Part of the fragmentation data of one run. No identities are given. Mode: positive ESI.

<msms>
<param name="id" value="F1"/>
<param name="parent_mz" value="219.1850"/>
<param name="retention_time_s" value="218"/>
<mz_array>86.093 105.036 106.042 122.102 150.096 182.091 185.153 197.010 201.049 202.069 202.091 203.146 215.017 219.183</mz_array>
<intensity_array>211 251 111 205 163 160 120 120 154 148 117 146 183 999</intensity_array>
</msms>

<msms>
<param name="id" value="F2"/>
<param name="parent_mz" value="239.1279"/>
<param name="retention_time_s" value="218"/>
<mz_array>85.107 92.058 99.084 105.012 105.031 117.091 120.082 125.095 155.182 163.074 164.067 179.092 198.123 229.073</mz_array>
<intensity_array>180 265 206 236 324 193 183 229 220 999 239 210 193 151</intensity_array>
</msms>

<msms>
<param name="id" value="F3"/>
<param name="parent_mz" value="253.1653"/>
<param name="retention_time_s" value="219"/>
<mz_array>81.044 106.070 115.048 121.050 165.103 167.122 174.127 179.097 209.150 223.141 235.230 236.149 237.151 247.079</mz_array>
<intensity_array>726 692 999 734 427 461 478 512 401 478 427 461 897 452</intensity_array>
</msms>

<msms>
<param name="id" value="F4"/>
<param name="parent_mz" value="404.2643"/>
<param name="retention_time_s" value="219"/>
<mz_array>118.052 122.993 133.084 149.054 153.056 155.070 165.090 167.071 218.130 275.123 384.238 386.228 402.227 404.267</mz_array>
<intensity_array>744 139 143 203 159 141 159 137 257 179 143 245 181 999</intensity_array>
</msms>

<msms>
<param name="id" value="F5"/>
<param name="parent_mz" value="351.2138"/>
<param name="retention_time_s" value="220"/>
<mz_array>89.057 133.049 189.117 192.088 209.109 211.137 240.121 245.103 315.215 332.221 333.184 349.121 349.161 349.192</mz_array>
<intensity_array>291 284 249 270 295 448 256 263 256 608 260 288 636 999</intensity_array>
</msms>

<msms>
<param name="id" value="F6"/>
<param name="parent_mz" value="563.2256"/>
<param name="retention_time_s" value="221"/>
<mz_array>249.073 249.110 250.112 251.133 331.201 335.168 336.201 337.019 337.104 338.106 365.125 366.145 456.273 561.335</mz_array>
<intensity_array>59 575 44 28 26 31 24 49 999 265 45 25 30 38</intensity_array>
</msms>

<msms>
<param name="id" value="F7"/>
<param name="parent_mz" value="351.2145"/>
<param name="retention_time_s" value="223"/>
<mz_array>151.090 180.110 186.131 189.152 195.097 266.141 275.215 303.128 314.164 333.199 335.219 349.194 349.242 351.211</mz_array>
<intensity_array>26 28 42 26 63 30 28 26 27 51 42 167 41 999</intensity_array>
</msms>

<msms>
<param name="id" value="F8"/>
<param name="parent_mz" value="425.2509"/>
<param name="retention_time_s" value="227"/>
<mz_array>114.071 116.066 180.977 197.089 227.093 233.042 233.077 233.159 234.069 235.091 407.213 423.206 423.243 425.251</mz_array>
<intensity_array>37 31 38 39 36 33 505 35 60 34 33 62 115 999</intensity_array>
</msms>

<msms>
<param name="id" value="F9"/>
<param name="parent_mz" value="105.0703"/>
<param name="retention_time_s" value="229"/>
<mz_array>103.057 105.070</mz_array>
<intensity_array>27 999</intensity_array>
</msms>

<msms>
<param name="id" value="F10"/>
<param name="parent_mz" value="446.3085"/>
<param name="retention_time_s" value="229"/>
<mz_array>160.096 161.102 227.119 228.142 233.075 260.177 311.219 332.208 333.203 412.218 429.301 444.288 444.316 446.312</mz_array>
<intensity_array>466 171 72 70 113 84 84 293 187 76 95 89 72 999</intensity_array>
</msms>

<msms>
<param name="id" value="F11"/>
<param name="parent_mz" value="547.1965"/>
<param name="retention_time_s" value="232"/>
<mz_array>233.077 335.170 337.104 338.105 339.117</mz_array>
<intensity_array>155 28 999 214 51</intensity_array>
</msms>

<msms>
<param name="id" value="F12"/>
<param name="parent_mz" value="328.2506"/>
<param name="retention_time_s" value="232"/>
<mz_array>100.113 107.090 128.104 130.119 142.117 143.125 186.115 194.159 207.097 274.157 275.209 293.145 295.224 326.201</mz_array>
<intensity_array>999 489 354 392 414 365 376 392 376 360 736 398 446 457</intensity_array>
</msms>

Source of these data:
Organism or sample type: Homo sapiens
Acquired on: maXis
Material: skin swab
Method: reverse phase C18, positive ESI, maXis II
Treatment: decomposition of donor body outdoors
Clinical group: deceased
Extract: 80% methanol
Dataset: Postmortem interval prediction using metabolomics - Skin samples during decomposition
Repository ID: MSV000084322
